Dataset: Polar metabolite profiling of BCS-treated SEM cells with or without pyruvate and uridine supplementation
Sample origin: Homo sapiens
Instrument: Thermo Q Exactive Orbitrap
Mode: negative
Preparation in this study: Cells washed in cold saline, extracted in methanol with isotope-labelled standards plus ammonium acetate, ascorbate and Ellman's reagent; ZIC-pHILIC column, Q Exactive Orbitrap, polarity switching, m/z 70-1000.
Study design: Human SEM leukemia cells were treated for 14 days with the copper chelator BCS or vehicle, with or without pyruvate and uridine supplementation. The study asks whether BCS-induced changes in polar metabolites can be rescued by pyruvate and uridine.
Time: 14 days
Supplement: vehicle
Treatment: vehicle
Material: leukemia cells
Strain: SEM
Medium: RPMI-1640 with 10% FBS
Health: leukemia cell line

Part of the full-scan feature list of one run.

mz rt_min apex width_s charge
391.024 1.85 1.2e6 9 1
870.592 1.85 1.1e6 13 -
275.979 1.85 9.4e5 10 -
151.981 1.85 9.3e5 9 -
818.559 1.85 8.3e5 13 -
94.114 1.85 8.2e5 7 -
168.966 1.85 7.5e5 10 -
185.969 1.85 7.4e5 10 -
94.753 1.85 7.4e5 10 -
290.990 1.85 7.3e5 8 -
798.253 1.85 6.9e5 7 -
105.751 1.85 6.4e5 10 -
382.999 1.85 6.4e5 10 -
422.768 1.85 6.3e5 10 -
793.547 1.85 5.8e5 13 -
420.033 1.85 5.7e5 8 -
241.217 1.85 5.2e5 8 -
225.010 1.85 4.3e5 7 -
506.978 1.85 3.8e5 9 -
179.017 1.85 3.7e5 10 -
135.986 1.85 3.3e5 7 -
289.980 1.85 3.2e5 4 -
872.604 1.85 3.2e5 6 -
288.015 1.85 3.1e5 4 -
269.212 1.85 3.1e5 8 -
154.996 1.85 2.9e5 6 -
698.561 1.85 2.8e5 5 -
338.106 1.85 2.8e5 10 -
289.024 1.85 2.7e5 10 -
106.995 1.85 2.3e5 6 -
229.986 1.85 1.9e5 9 -
259.984 1.87 9.1e5 9 -
337.012 1.87 3.7e5 9 -
316.011 1.87 1.7e5 10 -
848.608 1.87 1.1e6 30 1
212.002 1.87 7.5e5 10 -
423.227 1.87 6.2e5 6 -
257.990 1.87 6.0e5 8 -
122.991 1.87 4.8e5 12 -
123.999 1.87 4.4e5 13 -
832.988 1.87 4.2e5 7 -
239.129 1.87 3.4e5 8 -
94.113 1.87 2.9e5 9 -
150.014 1.87 2.8e5 12 -
277.181 1.87 2.5e5 9 -
279.160 1.87 2.3e5 7 -
327.163 1.87 2.3e5 10 -
253.217 1.87 1.9e5 3 -
394.007 1.87 1.8e5 11 -
426.989 1.89 6.4e5 9 -
379.072 1.89 5.4e5 10 -
227.201 1.90 1.2e6 8 -
792.544 1.90 1.1e6 13 -
393.022 1.90 8.9e5 9 1
318.998 1.90 5.5e5 10 -
352.981 1.90 5.4e5 12 -
842.561 1.90 5.2e5 13 -
378.810 1.90 5.2e5 3 -
844.576 1.90 4.9e5 15 -
251.483 1.90 4.8e5 9 -
819.563 1.90 4.8e5 13 -
205.160 1.90 4.2e5 15 -
871.595 1.90 3.9e5 15 -
154.996 1.90 3.0e5 4 -
241.181 1.90 2.4e5 4 -
416.948 1.90 1.8e5 6 -
423.240 1.90 1.8e5 5 -
505.970 1.91 1.8e5 7 -
744.557 1.92 5.4e5 35 -
193.008 1.92 4.5e5 16 -
794.555 1.92 3.8e5 12 -
213.186 1.92 3.7e5 7 -
239.060 1.92 3.6e5 6 -
334.001 1.92 2.6e5 4 -
386.074 1.92 2.0e5 6 -
716.527 1.92 2.0e5 15 -
402.022 1.92 1.7e5 6 -
247.170 1.92 1.6e5 4 -
110.991 1.92 1.5e5 6 -
252.481 1.92 1.5e5 7 -
834.589 1.92 1.5e5 15 -
551.957 1.94 4.5e5 8 -
267.160 1.94 1.9e5 3 -
271.228 1.94 1.8e5 7 -
257.176 1.94 1.4e5 4 -
528.273 1.94 1.3e5 6 -
682.015 1.94 1.2e5 3 -
275.165 1.94 8.5e4 6 -
349.978 1.94 8.0e5 9 -
269.139 1.94 6.1e5 6 1
639.901 1.94 4.6e5 8 1
503.972 1.94 3.2e5 9 1
354.102 1.94 2.8e5 6 -
210.041 1.94 2.7e5 16 -
216.124 1.94 2.5e5 7 -
575.995 1.94 2.2e5 8 -
872.606 1.94 1.9e5 16 -
110.025 1.94 1.7e5 96 -
806.559 1.94 1.4e5 13 -
251.985 1.94 1.4e5 3 -
113.061 1.94 1.1e5 45 -
778.578 1.94 1.0e5 24 -
422.013 1.94 9.9e4 3 -
91.178 1.94 8.8e4 13 -
295.155 1.94 8.4e4 8 -
291.160 1.94 8.0e4 9 -
257.239 1.94 6.2e4 9 -
469.365 1.96 1.6e5 6 -
240.033 1.96 1.1e5 6 -
579.937 1.96 9.3e4 6 -
241.054 1.96 6.1e4 4 -
258.008 1.97 9.2e5 6 -
185.155 1.97 6.0e5 12 1
860.616 1.97 3.6e5 13 1
332.974 1.97 2.7e5 11 -
249.150 1.97 2.5e5 11 -
211.134 1.97 2.2e5 10 -
255.160 1.97 1.5e5 7 -
270.171 1.97 1.4e5 6 -
515.991 1.97 1.3e5 5 -
356.118 1.97 1.3e5 6 -
806.596 1.97 1.1e5 24 -
752.561 1.97 1.1e5 21 -
285.207 1.97 1.0e5 10 -
395.165 1.97 1.0e5 5 -
251.165 1.97 9.0e4 11 -
345.098 1.97 7.3e4 3 -
299.202 1.97 6.5e4 4 -
265.181 1.97 6.0e4 6 -
499.100 1.99 2.0e5 9 -
435.252 1.99 7.1e4 11 -
279.160 1.99 6.1e4 10 -
253.145 1.99 2.4e5 8 -
616.474 1.99 2.3e5 11 1
480.310 1.99 2.0e5 9 -
577.993 1.99 1.3e5 5 -
478.294 1.99 8.9e4 7 -
243.196 1.99 8.9e4 6 -
273.478 1.99 8.3e4 6 -
195.139 1.99 7.6e4 12 -
313.239 1.99 6.8e4 4 -
464.315 1.99 6.4e4 7 -
329.102 1.99 5.8e4 4 -
386.934 1.99 5.8e4 9 -
327.218 1.99 5.4e4 4 -
500.278 2.01 9.4e4 7 1
394.965 2.02 1.0e6 3 1
257.981 2.02 4.4e5 13 -
226.181 2.02 4.2e5 10 -
332.985 2.02 3.0e5 9 1
213.150 2.02 1.8e5 13 -
209.155 2.02 1.4e5 10 -
198.990 2.02 9.4e4 27 -
288.994 2.02 6.4e4 6 -
354.962 2.04 5.8e5 8 1
262.064 2.04 2.8e5 7 1
376.973 2.04 2.3e5 9 1
227.038 2.04 9.2e4 6 -
477.080 2.04 7.6e4 9 -
481.313 2.04 5.8e4 7 -
270.207 2.04 7.0e5 7 1
591.944 2.04 1.8e5 7 1
153.092 2.04 1.4e5 13 -
155.108 2.04 1.4e5 24 -
301.011 2.04 1.1e5 9 -
437.267 2.04 9.7e4 9 -
485.085 2.04 9.0e4 8 1
215.129 2.04 8.6e4 12 -
96.977 2.04 8.5e4 39 -
823.590 2.04 7.9e4 18 -
307.213 2.04 7.8e4 10 -
795.561 2.04 7.7e4 13 -
874.623 2.04 7.1e4 18 -
228.205 2.04 5.8e4 9 -
498.289 2.06 7.1e5 9 1
482.254 2.06 3.2e5 16 -
241.108 2.06 5.6e4 11 -
212.012 2.07 1.0e6 9 1
584.358 2.07 5.0e5 9 1
177.092 2.07 3.4e5 12 -
221.082 2.07 2.9e5 7 -
199.134 2.07 2.0e5 16 -
74.007 2.07 2.0e5 6 -
582.342 2.07 1.9e5 8 1
149.010 2.07 1.7e5 9 -
166.040 2.07 1.4e5 9 -
303.948 2.07 1.2e5 7 -
149.097 2.07 1.2e5 9 -
255.114 2.07 1.1e5 6 -
240.160 2.07 1.0e5 7 -
728.562 2.07 9.4e4 22 -
171.060 2.07 7.1e4 6 -
667.192 2.07 6.8e4 7 -
112.988 2.07 5.9e4 19 -
279.044 2.09 3.8e5 7 1
323.035 2.09 1.4e5 6 -
449.048 2.09 1.3e5 9 1
362.957 2.09 1.3e5 8 1
282.021 2.09 9.2e4 6 -
279.000 2.09 7.2e4 6 -
417.074 2.09 5.6e4 6 -
201.113 2.09 4.4e5 10 -
556.327 2.09 2.8e5 9 1
318.968 2.09 1.9e5 8 -
482.756 2.09 1.7e5 13 2
229.959 2.09 1.5e5 10 -
471.069 2.09 1.4e5 8 1
215.165 2.09 1.4e5 10 -
125.097 2.09 1.1e5 13 -
249.171 2.09 1.1e5 7 -
169.123 2.09 1.0e5 24 -
873.676 2.09 7.9e4 25 -
167.108 2.09 7.1e4 15 -
409.236 2.09 7.1e4 9 -
256.155 2.09 6.7e4 9 -
92.022 2.09 6.7e4 16 -
163.062 2.09 6.0e4 16 -
769.562 2.09 5.7e4 9 -
167.071 2.09 5.4e4 12 -
463.064 2.11 9.2e4 9 1
344.027 2.12 3.7e5 7 1
256.192 2.12 2.6e5 6 1
211.098 2.12 9.9e4 15 -
389.126 2.12 6.2e4 7 -
329.234 2.12 5.4e4 12 -
263.023 2.14 6.3e4 6 -
214.018 2.14 4.6e5 6 -
214.181 2.14 2.2e5 9 -
141.092 2.14 1.7e5 19 -
184.020 2.14 1.5e5 6 -
168.984 2.14 1.5e5 9 -
170.986 2.14 1.2e5 7 -
182.009 2.14 1.1e5 21 -
185.987 2.14 9.2e4 19 -
776.565 2.14 8.8e4 21 -
446.898 2.14 7.1e4 9 -
127.113 2.14 6.8e4 6 -
221.155 2.14 6.7e4 15 -
256.028 2.14 6.3e4 5 -
225.991 2.14 5.6e4 7 -
307.112 2.16 1.7e5 6 1
465.018 2.16 1.1e5 6 1
255.984 2.16 6.5e4 7 -
393.981 2.17 7.4e5 7 1
197.996 2.17 6.0e5 7 -
224.039 2.17 2.8e5 7 -
185.118 2.17 2.6e5 19 -
136.040 2.17 2.0e5 9 -
199.993 2.17 1.8e5 7 -
438.991 2.17 1.4e5 11 1
268.028 2.17 1.3e5 5 -
154.006 2.17 1.2e5 7 -
213.023 2.17 1.1e5 6 -
239.140 2.17 7.6e4 18 -
187.007 2.17 7.1e4 6 -
302.061 2.17 7.0e4 7 -
489.025 2.17 5.8e4 9 -
260.493 2.17 5.7e4 9 -
285.218 2.19 1.7e5 6 1
264.160 2.19 1.7e5 36 -
349.992 2.19 1.1e5 7 -
182.038 2.19 5.0e5 9 1
184.017 2.19 1.6e5 9 -
225.150 2.19 1.4e5 7 -
346.051 2.19 1.4e5 9 -
517.988 2.19 1.0e5 10 1
243.174 2.19 1.0e5 6 -
289.932 2.19 1.0e5 9 -
186.014 2.19 8.4e4 6 -
103.040 2.19 7.7e4 15 -
465.145 2.19 7.7e4 7 -
233.039 2.19 7.0e4 7 -
241.192 2.19 6.5e4 9 -
100.986 2.19 5.9e4 12 -
137.940 2.19 5.6e4 16 -
198.954 2.19 5.4e4 9 -
321.001 2.21 1.1e5 9 -
448.307 2.22 7.2e5 7 1
295.898 2.22 4.7e5 9 1
413.064 2.22 4.0e5 7 1
366.063 2.22 3.0e5 7 1
322.073 2.22 2.3e5 7 1
159.103 2.22 1.3e5 24 -
213.113 2.22 7.3e4 15 -
551.939 2.22 6.2e4 7 -
145.123 2.22 6.0e4 12 -
259.948 2.22 5.7e4 7 -
114.020 2.22 5.5e4 13 -
168.103 2.22 5.4e4 6 -
312.055 2.24 4.9e5 9 -
268.065 2.24 1.9e5 7 1
681.047 2.24 1.5e5 4 1
187.061 2.24 7.0e4 16 -
746.564 2.24 6.6e4 19 -
514.284 2.26 1.3e5 7 1
536.043 2.26 1.0e5 6 1
513.994 2.26 5.5e4 7 -
318.985 2.27 2.9e5 6 1
561.970 2.27 2.6e5 7 1
179.056 2.27 1.6e5 10 -
127.076 2.27 1.5e5 16 -
145.087 2.27 1.5e5 12 -
149.042 2.27 9.5e4 18 -
313.058 2.27 7.9e4 6 -
151.000 2.27 7.6e4 7 -
197.118 2.27 7.0e4 15 -
117.056 2.27 6.6e4 18 -
197.082 2.27 6.1e4 10 -
244.985 2.27 5.8e4 4 -
171.103 2.29 8.7e5 16 1
178.984 2.29 3.6e5 10 -
207.012 2.29 2.7e5 7 -
178.985 2.29 2.7e5 9 -
449.048 2.29 2.5e5 6 1
185.028 2.29 2.2e5 6 -
149.000 2.29 2.0e5 6 -
150.020 2.29 1.9e5 7 -
148.988 2.29 1.8e5 17 -
148.989 2.29 1.5e5 6 -
381.091 2.29 1.4e5 5 -
178.981 2.29 1.4e5 16 -
111.045 2.29 9.6e4 24 -
148.945 2.29 9.2e4 6 -
213.077 2.29 8.1e4 21 -
170.028 2.29 7.0e4 18 -
231.124 2.29 6.3e4 4 -
244.028 2.29 6.3e4 4 -
254.013 2.29 5.8e4 6 -
547.952 2.31 1.4e5 7 -
241.084 2.31 1.4e5 6 -
529.997 2.31 8.1e4 6 -
281.160 2.31 6.3e4 4 -
143.980 2.32 1.0e6 7 -
206.004 2.32 8.4e5 6 -
126.996 2.32 8.1e5 7 -
560.993 2.32 6.7e5 4 1
197.012 2.32 6.5e5 7 -
183.103 2.32 5.1e5 7 -
157.087 2.32 4.5e5 9 -
176.035 2.32 3.6e5 6 -
256.155 2.32 3.6e5 4 1
163.076 2.32 3.5e5 6 -
443.038 2.32 3.4e5 4 1
480.975 2.32 2.9e5 4 -
142.986 2.32 2.3e5 4 -
187.098 2.32 2.1e5 26 -
423.965 2.32 1.7e5 4 1
302.990 2.32 1.6e5 4 -
285.126 2.32 1.5e5 4 -
199.098 2.32 1.5e5 24 -
270.044 2.32 1.5e5 4 -
545.973 2.32 1.4e5 4 -
177.031 2.32 1.4e5 7 -
155.071 2.32 1.3e5 42 -
221.999 2.32 1.2e5 4 -
425.081 2.32 1.2e5 3 -
122.025 2.32 1.2e5 72 -
112.986 2.32 1.2e5 30 -
187.134 2.32 1.1e5 9 -
336.996 2.32 1.1e5 7 3
189.002 2.32 1.0e5 4 -
154.087 2.32 1.0e5 19 -
482.972 2.32 9.8e4 4 -
300.158 2.32 9.1e4 3 -
110.991 2.32 8.7e4 10 -
156.983 2.32 8.2e4 7 -
399.048 2.32 8.1e4 4 -
215.092 2.32 8.1e4 12 -
285.995 2.32 7.5e4 7 -
355.224 2.32 6.8e4 6 -
263.150 2.32 6.6e4 4 -
152.035 2.32 6.1e4 36 -
466.987 2.32 5.8e4 13 -
274.000 2.32 5.5e4 8 -
222.014 2.32 5.5e4 4 -
350.118 2.32 5.4e4 3 -
327.180 2.32 5.3e4 4 -
515.981 2.34 6.2e5 3 1
333.013 2.34 2.3e5 4 1
646.987 2.34 2.2e5 4 1
350.975 2.34 2.1e5 3 -
421.017 2.34 1.6e5 3 -
242.013 2.34 1.3e5 5 -
464.302 2.34 1.3e5 3 1
526.165 2.34 1.2e5 5 -
364.991 2.34 8.8e4 6 -
518.050 2.34 6.2e4 3 -
394.965 2.34 9.7e5 3 1
490.881 2.34 4.5e5 4 1
306.985 2.34 4.4e5 4 1
173.118 2.34 4.4e5 7 -
257.981 2.34 3.7e5 3 -
121.041 2.34 2.8e5 4 -
185.082 2.34 2.7e5 15 -
398.230 2.34 2.6e5 4 1
237.051 2.34 2.4e5 3 -
165.067 2.34 2.3e5 4 -
169.087 2.34 2.2e5 13 -
258.171 2.34 2.2e5 6 -
149.035 2.34 1.9e5 4 -
